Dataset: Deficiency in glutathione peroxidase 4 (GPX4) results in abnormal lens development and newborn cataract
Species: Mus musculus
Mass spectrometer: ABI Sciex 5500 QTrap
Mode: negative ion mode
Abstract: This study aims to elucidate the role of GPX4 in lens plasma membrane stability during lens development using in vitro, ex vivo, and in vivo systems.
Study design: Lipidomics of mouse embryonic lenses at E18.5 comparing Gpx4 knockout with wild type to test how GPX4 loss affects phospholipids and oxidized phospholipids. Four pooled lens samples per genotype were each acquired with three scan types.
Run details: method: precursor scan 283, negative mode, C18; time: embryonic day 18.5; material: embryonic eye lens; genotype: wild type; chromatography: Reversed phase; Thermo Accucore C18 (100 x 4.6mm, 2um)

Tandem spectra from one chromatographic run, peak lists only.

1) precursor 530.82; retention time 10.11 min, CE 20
strong (>30%): 530.92 490.87 470.89 450.88 430.92 366.98 364.99 346.99
medium (5-30%): 510.90 467.01 444.97 426.94 406.93 404.92 390.95 385.14 382.95 342.95 338.98 329.75 324.98 303.15

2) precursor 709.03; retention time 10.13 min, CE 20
strong (>30%): 708.89 688.85 668.96 628.95 608.86 588.99 584.91 548.91 544.88 538.87 524.93 503.00 479.15 444.89 416.90 408.89 401.08 390.97 384.94 374.90 353.11 340.92

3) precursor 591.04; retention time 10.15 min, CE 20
strong (>30%): 590.90 570.90 550.89 530.85 510.94 490.94 442.90 406.92 363.06 342.96
medium (5-30%): 466.92 450.98 446.93 426.93 408.98 404.95 386.96 366.95 346.97 341.02 331.07 311.05

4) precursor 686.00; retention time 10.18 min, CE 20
strong (>30%): 685.87 645.96 625.86 601.99 585.94 577.80 521.93 476.02 397.95 345.96
medium (5-30%): 665.89 627.90 554.91 519.95 503.86 499.84 481.85 419.89 405.95 368.98 364.00 348.98

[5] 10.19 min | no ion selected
strong (>30%): 447.50
medium (5-30%): 665.50 406.71

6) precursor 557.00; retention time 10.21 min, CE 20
strong (>30%): 556.92 536.90 516.91 496.88 476.88 372.95 352.98
medium (5-30%): 456.90 436.88 432.91 416.95 412.89 392.96 368.94 346.98 332.98 330.96 328.96 325.05 319.01 317.04 302.95

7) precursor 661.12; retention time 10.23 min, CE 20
strong (>30%): 660.88 640.85 620.86 600.86 580.91 560.85 556.88 520.91 516.93 514.86 512.90 476.90 456.85 436.89 430.96 408.97 406.90 390.90 388.90 371.02 368.96 348.96

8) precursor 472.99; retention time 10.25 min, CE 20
strong (>30%): 473.19
medium (5-30%): 452.93 432.88 412.90 348.96 328.97 309.04
weak (<5%): 413.34 392.94 372.94 368.95 366.95 365.05 352.96 347.03 341.20 326.95 316.90 307.02 305.00 302.96 237.10

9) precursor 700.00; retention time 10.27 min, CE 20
strong (>30%): 312.27
medium (5-30%): 139.03
weak (<5%): 700.25 700.00 555.83 496.11 472.05 455.92 352.30 323.01 312.82 139.30

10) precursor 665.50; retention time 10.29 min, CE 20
strong (>30%): 665.86 585.30 343.06
medium (5-30%): 665.19 600.90 565.80 557.03 527.85 484.95 483.04 460.96 445.87 440.86 418.91 394.10 386.93 367.92 361.05 338.87 334.98 324.98 298.98

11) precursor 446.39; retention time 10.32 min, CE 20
strong (>30%): 426.91 406.90 386.91 382.95 366.93 347.01 322.98 303.05 231.06
medium (5-30%): 446.35 428.75 427.92 365.92 345.90 339.06 314.94 310.06 255.00 246.99 232.88 217.01 162.98

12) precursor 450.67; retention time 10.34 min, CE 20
strong (>30%): 450.92 410.93 390.92 370.95 326.96 306.96
medium (5-30%): 430.94 414.84 405.23 366.86 364.94 362.93 351.03 347.01 324.98 323.01 308.94 305.00 303.15 302.95 287.00 237.00

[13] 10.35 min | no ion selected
strong (>30%): 467.16

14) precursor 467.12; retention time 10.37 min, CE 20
strong (>30%): 466.91 446.89 426.93 406.92 366.97 342.99 322.99 303.00
medium (5-30%): 467.33 398.95 386.98 362.94 360.95 358.96 340.96 338.92 326.91 321.03 316.99 314.94 300.95 298.95

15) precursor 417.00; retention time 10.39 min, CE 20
strong (>30%): 416.92 396.96 376.95 356.96
medium (5-30%): 398.96 357.55 352.95 336.95 333.00 330.96 329.02 316.97 312.99 311.15 309.02 302.99 292.99 272.95 268.97 266.98 249.03
weak (<5%): 297.15

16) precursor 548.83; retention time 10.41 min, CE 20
strong (>30%): 548.92 528.92 488.91 448.95
medium (5-30%): 508.95 468.87 428.89 424.90 408.94 404.89 402.91 400.93 384.98 377.07 364.96 363.00 361.00 357.01 345.03 341.02 324.98 315.04

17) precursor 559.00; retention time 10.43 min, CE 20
strong (>30%): 558.90 538.88 518.89 478.91 458.90 438.92 374.93 354.98
medium (5-30%): 498.87 454.91 450.94 432.90 414.94 394.92 390.92 368.95 350.93 344.97 335.02 326.97 308.93 303.04

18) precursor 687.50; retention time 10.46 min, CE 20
strong (>30%): 687.86 687.37 627.94 362.97 328.89
medium (5-30%): 667.92 648.00 623.87 567.95 543.90 522.93 503.90 482.95 449.88 416.00 414.04 408.85 392.01 390.98 388.90 345.00 305.02

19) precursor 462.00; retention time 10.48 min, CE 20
strong (>30%): 461.94 441.92 421.90 401.96 341.98 205.19
medium (5-30%): 462.19 433.95 381.91 376.94 361.99 357.99 354.02 318.00 313.89 297.95 284.08 225.00 215.00 204.97 201.08 155.00

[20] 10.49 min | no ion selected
strong (>30%): 735.09 416.29
medium (5-30%): 568.64 430.50

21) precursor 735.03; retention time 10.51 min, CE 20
strong (>30%): 734.86 714.89 694.84 654.86 634.87 570.91 550.95 530.92 510.92 464.94 446.94
medium (5-30%): 648.89 548.96 534.97 502.99 486.95 472.87 461.08 450.95 441.00 418.98 402.96

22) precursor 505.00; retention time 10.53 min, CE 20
strong (>30%): 504.93 464.90 444.90 424.91 380.93 360.95 340.97
medium (5-30%): 505.28 484.87 404.97 402.95 400.93 398.92 379.00 359.02 352.98 336.99 321.04 319.07 317.05 305.01 284.99

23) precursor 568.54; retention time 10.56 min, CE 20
strong (>30%): 568.88 568.43 548.94 528.90 508.92 488.93 448.92 424.95 404.95 384.94 364.94
medium (5-30%): 468.91 444.92 422.91 408.91 406.90 396.97 378.97 376.99 352.79 325.00 319.06

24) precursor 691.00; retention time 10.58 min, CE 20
strong (>30%): 690.85 670.87 650.84 570.90
medium (5-30%): 672.87 630.87 610.89 590.91 550.88 536.86 526.88 512.95 506.87 488.96 486.93 450.90 442.94 396.98 392.98 341.03 338.97 334.95

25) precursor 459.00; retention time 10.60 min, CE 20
strong (>30%): 458.93 438.91 418.90 398.95 354.95
medium (5-30%): 394.95 390.91 378.93 374.93 370.96 358.95 352.93 350.95 339.01 335.01 332.99 318.99 315.00 313.02 311.00 307.14 294.95

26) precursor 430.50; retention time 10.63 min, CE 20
strong (>30%): 412.73 410.91 391.04 370.99 350.99 330.99 327.01 324.99 306.99
medium (5-30%): 390.89 386.29 366.90 363.03 347.00 320.94 308.95 307.27 303.05 286.99 280.95 240.98 170.96

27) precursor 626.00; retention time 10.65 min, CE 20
strong (>30%): 625.86 585.92 565.93 481.89 461.94 421.94 344.08 329.01
medium (5-30%): 626.20 605.90 545.90 525.86 521.94 501.97 499.85 477.82 453.13 419.88 413.88 401.95 381.92 172.11

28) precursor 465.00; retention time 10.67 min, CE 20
strong (>30%): 464.92 444.93 340.93 301.00
medium (5-30%): 446.90 424.91 404.93 400.95 398.92 396.89 384.92 378.99 364.98 360.95 359.00 345.05 339.03 322.94 320.94 319.00 317.02 312.96

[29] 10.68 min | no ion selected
strong (>30%): 487.25
medium (5-30%): 500.71 411.71

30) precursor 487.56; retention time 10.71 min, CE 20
strong (>30%): 487.93 487.21 467.90 427.88 343.98
medium (5-30%): 447.85 446.91 407.91 407.01 377.88 363.91 355.95 341.97 324.47 323.09 310.01 308.09 305.96 304.05 302.97 301.96 231.13

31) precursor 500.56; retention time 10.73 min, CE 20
strong (>30%): 500.90 480.89 460.92 440.90 356.95 337.00 317.00
medium (5-30%): 421.12 420.88 416.92 400.91 392.99 380.92 376.95 374.91 360.95 335.14 328.96 327.14 315.02 308.99 243.07

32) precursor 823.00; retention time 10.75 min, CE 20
strong (>30%): 822.83 802.80 782.87 742.86 707.95 662.85 656.91 636.95 618.89 614.81 572.90 566.84 558.84 550.85 532.89 528.85 506.92 491.08 474.83 472.98 446.88 396.93

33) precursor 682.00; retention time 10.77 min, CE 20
strong (>30%): 681.90 661.90 641.90 621.88 601.97 392.00 325.14
medium (5-30%): 582.05 561.94 557.85 551.75 537.95 473.90 456.03 454.08 431.91 429.85 409.87 395.93 368.05 342.97 321.00

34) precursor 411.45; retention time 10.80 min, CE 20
strong (>30%): 411.20 390.98 370.96 330.99
medium (5-30%): 391.93 371.96 365.24 351.92 351.00 342.92 332.00 323.92 306.97 304.02 302.98 297.17 267.01 247.02 238.98 207.00 183.04 131.02

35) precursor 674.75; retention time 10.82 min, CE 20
strong (>30%): 674.87 654.99 510.92 470.90 430.91 377.01 342.86
medium (5-30%): 634.80 615.00 554.86 534.94 524.90 482.90 464.88 450.95 444.93 403.02 391.03 386.95 382.97 380.98 313.03

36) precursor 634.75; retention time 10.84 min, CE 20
strong (>30%): 634.86 614.93 594.93 574.97 554.94 534.87 490.85 470.85 450.94 406.98 384.91
medium (5-30%): 510.90 488.84 474.94 466.94 446.88 440.96 439.65 430.90 424.84 390.91 362.94

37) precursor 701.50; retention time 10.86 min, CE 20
strong (>30%): 312.20
medium (5-30%): 701.34 680.90 661.58 581.81 556.97 542.05 517.89 490.18 472.17 457.02 448.89 423.01 402.92 398.90 391.95 380.92 378.93 356.94 313.02 307.10 305.99

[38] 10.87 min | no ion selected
strong (>30%): 666.00 405.83
medium (5-30%): 520.29

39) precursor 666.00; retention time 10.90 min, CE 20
strong (>30%): 665.90 645.89 625.95 605.86 565.85 461.94
medium (5-30%): 585.96 545.95 521.95 519.98 501.98 481.92 457.91 441.96 434.00 421.93 401.93 391.94 368.97 356.95 316.00 300.99

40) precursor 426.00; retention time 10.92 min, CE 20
strong (>30%): 426.26 425.92 405.93 385.92 365.97 325.99
medium (5-30%): 408.08 377.90 375.97 355.94 345.95 342.96 341.95 322.01 319.88 316.95 316.03 305.99 298.02 169.02 167.20 128.93

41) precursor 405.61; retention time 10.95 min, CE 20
strong (>30%): 405.93 387.23 385.94 365.99 345.97
medium (5-30%): 387.98 364.94 359.99 337.99 326.00 325.01 319.97 317.95 306.02 303.92 301.95 298.03 282.05 233.00 186.15 173.05 172.08

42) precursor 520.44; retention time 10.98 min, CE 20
strong (>30%): 500.92 480.90 474.23 460.92 456.94 452.89 440.92 437.17 420.92 416.90 376.95 374.97 356.98 348.98 337.05 333.00 328.98 326.93 316.94 308.96
medium (5-30%): 376.01 354.90

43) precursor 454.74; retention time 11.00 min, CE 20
strong (>30%): 454.91 434.91 414.95 374.98 330.97 310.99
medium (5-30%): 410.92 409.75 394.86 370.95 368.93 354.99 352.95 350.93 349.00 346.95 335.02 328.97 326.99 309.02 306.97 290.95

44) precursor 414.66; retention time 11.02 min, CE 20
strong (>30%): 414.92 394.94
medium (5-30%): 374.91 366.95 354.95 334.99 331.03 328.95 326.96 325.01 314.95 310.99 308.92 306.95 291.00 270.96 265.08 250.92 231.00 111.05
weak (<5%): 224.90 219.00

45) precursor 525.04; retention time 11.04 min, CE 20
strong (>30%): 524.89 504.89 484.94 464.94 444.89 424.94 360.98 340.96
medium (5-30%): 420.93 418.92 404.90 396.95 382.94 380.93 378.96 376.92 335.04 333.03 320.95 317.07 312.94 299.04

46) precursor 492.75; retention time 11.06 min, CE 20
strong (>30%): 492.91 412.95
medium (5-30%): 474.95 472.90 452.90 432.92 408.91 406.93 392.93 388.97 372.96 368.93 366.99 364.95 352.95 348.95 346.95 328.97 309.00 307.06 300.97 299.01

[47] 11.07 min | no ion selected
strong (>30%): 737.14 731.14 503.00 492.60 474.86 436.00 409.00
medium (5-30%): 541.85 455.50

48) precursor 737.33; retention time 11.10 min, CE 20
strong (>30%): 716.82 696.89 676.84 656.85 616.88 593.85 572.91 552.88 532.91 512.92 506.94 466.97 452.89 450.92 432.90 420.98 416.93 414.94 397.03 395.01 368.95 347.01

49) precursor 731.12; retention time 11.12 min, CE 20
strong (>30%): 730.84 710.86 690.89 670.85 650.91 610.90 590.94 546.94 484.91 482.94 466.89 442.95 431.01 400.90
medium (5-30%): 630.91 587.01 504.88 498.90 478.95 402.90 380.95 352.98

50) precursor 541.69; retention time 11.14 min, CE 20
strong (>30%): 541.98 523.90 521.89 481.90 441.91 357.94
medium (5-30%): 541.41 501.94 437.85 397.97 393.94 381.95 373.88 348.95 345.05 338.07 320.00 317.98 311.98 309.96 244.99 243.20

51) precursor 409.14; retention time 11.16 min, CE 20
strong (>30%): 409.23 408.96 388.94 368.96 348.98 305.00
medium (5-30%): 389.60 340.97 329.00 324.99 322.99 320.98 308.95 302.98 300.98 284.97
weak (<5%): 390.97 349.37 338.96 265.00 239.01 232.99

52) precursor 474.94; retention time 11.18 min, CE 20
strong (>30%): 475.12 474.88 454.90 434.92 414.92 394.93 374.95 214.15
medium (5-30%): 475.34 415.21 387.00 370.96 354.94 350.99 331.01 328.94 324.91 323.01 312.89 310.98 306.99 300.99

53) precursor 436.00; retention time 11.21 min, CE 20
strong (>30%): 435.98
medium (5-30%): 415.90 395.94 392.00 375.91 355.96 335.96 331.92 329.96 311.95 304.13 219.00
weak (<5%): 390.42 351.94 334.06 327.95 315.98 309.14 308.03 248.00 243.91 225.90

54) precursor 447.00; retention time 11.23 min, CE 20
strong (>30%): 446.94 426.93 406.94 386.97 302.98
medium (5-30%): 401.10 378.90 366.96 359.04 346.92 342.96 340.92 338.95 326.96 323.00 320.94 317.01 305.04 300.99 283.00 262.99 158.96

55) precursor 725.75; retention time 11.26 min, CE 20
strong (>30%): 725.86 725.36 705.90 665.88 645.85 617.95 565.90 561.85 541.87 501.90 477.88 426.90 356.15
medium (5-30%): 707.93 581.92 481.91 457.96 437.89 428.89 358.97 352.21 340.88

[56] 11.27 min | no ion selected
strong (>30%): 456.29

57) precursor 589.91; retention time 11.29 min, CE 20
strong (>30%): 589.93 549.86 544.20 529.93 503.97 417.01 389.99 385.99 356.96
medium (5-30%): 510.01 489.82 449.92 443.94 426.04 405.92 384.05 382.00 366.01 361.98 331.01 309.97 299.05

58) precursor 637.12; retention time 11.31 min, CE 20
strong (>30%): 636.90 616.89 576.94 556.86 472.88 452.88 448.92 432.87 428.87 392.96 380.96 374.97 358.97 341.09 316.99
medium (5-30%): 596.84 536.89 496.90 492.92 412.93 401.01 384.99

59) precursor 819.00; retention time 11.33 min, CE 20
strong (>30%): 818.85 798.81 778.85 758.89 674.82 654.90 638.85 634.88 632.90 614.93 590.85 574.92 573.02 566.88 554.91 542.96 508.85 426.89 397.02 338.94 317.01 310.99

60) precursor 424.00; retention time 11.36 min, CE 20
strong (>30%): 423.95 300.01
medium (5-30%): 406.04 403.94 383.92 364.00 343.99 336.04 324.00 319.96 317.98 316.00 307.96 297.98 295.95 279.97 251.19 250.99 149.04
weak (<5%): 384.11 355.92 303.99

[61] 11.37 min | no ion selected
strong (>30%): 737.16 410.80

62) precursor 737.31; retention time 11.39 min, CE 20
strong (>30%): 283.27 282.24
medium (5-30%): 716.82 676.86 656.87 636.88 616.93 592.88 572.95 552.91 550.96 536.90 532.98 512.95 510.99 492.92 472.96 452.95 448.95 446.95 444.98 412.89

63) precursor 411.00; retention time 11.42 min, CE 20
strong (>30%): 410.92 390.95
medium (5-30%): 392.90 370.94 350.98 342.98 331.01 322.99 311.01 306.98 304.95 302.98 266.98 246.96
weak (<5%): 362.94 347.95 346.95 327.05 324.90 258.96 218.95 131.01
